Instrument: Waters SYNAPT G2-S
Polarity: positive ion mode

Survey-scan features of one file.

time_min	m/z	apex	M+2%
3.57	221.074	4.0e2	-
3.57	155.046	2.2e2	-
3.58	247.109	2.4e2	-
3.58	403.185	2.3e2	-
3.58	171.078	2.1e2	-
3.59	138.071	2.1e2	-
3.59	345.142	3.2e2	-
3.59	279.116	2.4e2	-
3.59	426.143	2.2e2	-
3.65	195.064	2.4e2	-
3.83	229.045	2.0e2	-
3.94	213.074	3.3e2	-
4.10	125.105	2.2e2	-
4.12	359.213	2.1e2	-
4.14	213.073	2.4e2	-
4.15	125.106	2.2e2	-
4.16	150.111	2.2e2	-
4.18	359.214	2.3e2	-
4.22	171.146	2.4e2	-
4.26	189.054	2.3e2	-
4.28	125.106	2.1e2	-
4.29	359.213	2.3e2	-
4.30	125.106	2.6e2	-
4.36	359.208	2.4e2	-
4.41	125.106	2.8e2	-
4.44	124.037	2.3e2	-
4.54	124.038	2.1e2	-
4.69	125.105	2.8e2	-
4.71	165.019	2.5e2	-
4.72	124.037	2.2e2	-
4.78	189.057	2.3e2	-
4.78	125.105	2.3e2	-
4.80	359.210	2.2e2	-
4.84	105.032	2.0e2	-
4.90	125.106	2.4e2	-
4.96	189.056	2.2e2	-
4.97	125.106	2.8e2	-
5.00	124.037	2.7e2	-
5.03	124.038	2.8e2	-
5.13	124.038	3.0e2	-
